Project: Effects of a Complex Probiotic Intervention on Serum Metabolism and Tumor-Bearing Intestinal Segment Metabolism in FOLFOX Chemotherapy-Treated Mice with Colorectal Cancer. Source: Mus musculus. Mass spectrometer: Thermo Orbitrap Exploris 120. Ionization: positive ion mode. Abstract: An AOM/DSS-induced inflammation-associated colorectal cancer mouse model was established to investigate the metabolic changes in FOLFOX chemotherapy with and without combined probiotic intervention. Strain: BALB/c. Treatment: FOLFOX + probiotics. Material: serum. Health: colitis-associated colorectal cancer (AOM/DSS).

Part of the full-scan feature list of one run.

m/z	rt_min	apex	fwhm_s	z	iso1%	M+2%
411.050	2.75	1.1e5	3	-	-	-
274.165	2.75	8.7e4	8	-	-	-
276.181	2.76	2.9e6	3	1	13	-
205.068	2.76	1.6e6	4	1	6	-
231.134	2.76	9.6e5	3	-	-	-
72.081	2.76	4.4e5	9	-	-	-
553.294	2.76	3.9e5	3	-	-	-
128.071	2.76	2.4e5	34	-	-	-
221.042	2.76	1.1e5	3	-	-	-
213.123	2.76	8.4e4	3	-	-	-
281.054	2.76	8.0e4	4	-	-	-
86.060	2.77	1.4e6	3	-	-	-
146.081	2.77	9.4e5	3	-	-	-
416.250	2.77	7.0e5	3	-	-	-
190.097	2.77	6.7e5	7	1	8	-
168.063	2.77	6.2e5	3	-	-	-
253.116	2.77	5.4e5	4	-	-	-
302.160	2.77	2.8e5	3	-	-	-
130.050	2.77	2.6e5	4	-	-	-
442.317	2.77	2.6e5	3	-	-	-
269.090	2.77	2.3e5	3	-	-	-
183.088	2.77	1.2e5	6	-	-	-
161.071	2.77	1.2e5	7	-	-	-
122.071	2.77	7.1e4	10	-	-	-
230.139	2.78	2.2e6	3	-	-	-
173.071	2.78	1.0e6	6	1	10	-
108.056	2.78	1.0e6	11	-	-	-
89.071	2.78	7.3e5	9	-	-	-
196.023	2.78	5.3e5	6	-	-	-
114.055	2.78	4.3e5	4	-	-	-
260.222	2.78	3.2e5	3	-	-	-
125.071	2.78	2.2e5	17	-	-	-
158.067	2.78	2.1e5	6	-	-	-
97.040	2.78	2.0e5	10	-	-	-
132.066	2.78	1.8e5	4	-	-	-
191.105	2.78	1.8e5	6	-	-	-
190.009	2.78	8.9e4	8	-	-	-
179.118	2.78	8.1e4	8	-	-	-
144.113	2.78	7.8e4	8	-	-	-
166.061	2.78	7.5e4	7	-	-	-
